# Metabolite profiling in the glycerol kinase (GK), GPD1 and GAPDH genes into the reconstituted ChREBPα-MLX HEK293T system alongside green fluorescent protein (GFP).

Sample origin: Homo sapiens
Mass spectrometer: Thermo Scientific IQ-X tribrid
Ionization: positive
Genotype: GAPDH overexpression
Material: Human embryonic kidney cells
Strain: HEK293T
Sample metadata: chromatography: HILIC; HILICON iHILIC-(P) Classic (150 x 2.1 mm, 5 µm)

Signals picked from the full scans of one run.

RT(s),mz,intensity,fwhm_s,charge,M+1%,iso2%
91,287.222,1.8e5,6,-,-,-
91,295.116,1.7e5,7,-,-,-
91,309.132,1.5e5,9,-,-,-
91,311.090,1.5e5,7,-,-,-
91,187.097,1.5e5,9,-,-,-
91,323.148,1.3e5,25,-,-,-
91,330.137,1.2e5,9,-,-,-
91,353.159,1.1e5,9,-,-,-
91,325.105,1.0e5,7,-,-,-
91,344.171,1.0e5,16,-,-,-
91,267.100,9.1e4,7,-,-,-
91,245.139,8.9e4,6,-,-,-
91,367.175,8.5e4,9,-,-,-
91,165.114,7.8e4,12,-,-,-
91,388.179,7.6e4,7,-,-,-
91,321.132,7.3e4,9,-,-,-
91,309.110,7.3e4,6,-,-,-
91,369.191,6.4e4,6,-,-,-
91,284.158,6.3e4,6,-,-,-
91,182.191,5.5e4,9,-,-,-
92,224.128,4.4e5,7,-,-,-
92,231.123,4.2e5,6,-,-,-
92,272.222,3.4e5,6,-,-,-
92,262.075,3.2e5,7,-,-,-
92,185.117,2.8e5,9,-,-,-
92,279.171,2.4e5,6,-,-,-
92,253.107,2.3e5,12,-,-,-
92,177.091,1.9e5,22,-,-,-
92,171.138,1.9e5,80,-,-,-
92,297.074,1.7e5,6,-,-,-
92,129.091,1.7e5,7,-,-,-
92,153.055,1.5e5,25,-,-,-
92,270.134,1.4e5,7,-,-,-
92,300.144,1.2e5,12,-,-,-
92,283.117,1.2e5,12,-,-,-
92,279.122,1.2e5,19,-,-,-
92,314.106,1.2e5,6,-,-,-
92,327.144,9.1e4,10,-,-,-
92,213.099,8.9e4,10,-,-,-
92,282.135,8.9e4,6,-,-,-
92,281.101,8.5e4,7,-,-,-
92,310.165,7.5e4,6,-,-,-
92,306.264,6.8e4,10,-,-,-
92,287.186,6.7e4,6,-,-,-
92,374.182,6.6e4,7,-,-,-
92,325.127,6.4e4,7,-,-,-
92,226.116,6.4e4,7,-,-,-
92,355.116,5.8e4,9,-,-,-
92,376.197,5.7e4,6,-,-,-
92,102.055,5.4e4,6,-,-,-
92,130.050,5.3e4,9,-,-,-
92,313.105,4.9e4,9,-,-,-
92,226.144,4.8e4,9,-,-,-
94,748.528,6.9e5,6,1,46,-
94,194.118,5.4e5,9,-,-,-
94,790.539,4.9e5,6,-,-,-
94,184.061,4.9e5,6,-,-,-
94,740.523,4.1e5,6,-,-,-
94,583.256,3.7e5,6,-,-,-
94,774.544,3.1e5,6,-,-,-
94,214.090,3.0e5,6,-,-,-
94,792.554,2.9e5,6,-,-,-
94,584.262,2.9e5,6,-,-,-
94,271.118,2.7e5,10,-,-,-
94,208.133,2.4e5,6,-,-,-
94,259.118,2.2e5,9,-,-,-
94,776.558,1.7e5,6,-,-,-
94,318.155,1.6e5,9,-,-,-
94,274.129,1.6e5,7,-,-,-
94,346.169,1.4e5,10,-,-,-
94,397.272,1.3e5,6,-,-,-
94,197.081,1.2e5,33,-,-,-
94,275.149,1.0e5,6,-,-,-
94,329.160,9.4e4,7,-,-,-
94,339.143,8.8e4,9,-,-,-
94,341.159,8.6e4,10,-,-,-
94,309.074,7.8e4,7,-,-,-
94,313.128,7.7e4,7,-,-,-
94,235.097,7.2e4,6,-,-,-
94,390.195,6.9e4,9,-,-,-
95,245.186,6.7e5,6,-,-,-
95,744.554,5.9e5,6,-,-,-
95,585.271,3.3e5,6,-,-,-
95,217.107,2.8e5,6,-,-,-
95,742.538,2.8e5,6,-,-,-
95,288.145,1.9e5,27,-,-,-
95,257.102,1.2e5,7,-,-,-
95,239.091,1.0e5,6,-,-,-
95,190.108,8.4e4,9,-,-,-
95,348.148,7.7e4,6,-,-,-
95,292.176,6.5e4,9,-,-,-
97,524.299,5.4e5,7,-,-,-
97,526.315,5.2e5,7,-,-,-
97,339.290,3.9e5,7,-,-,-
97,149.023,3.3e5,9,-,-,-
97,341.306,3.2e5,7,-,-,-
97,348.184,1.7e5,12,-,-,-
97,262.129,1.1e5,7,-,-,-
97,215.092,9.9e4,7,-,-,-
97,297.110,8.3e4,10,-,-,-
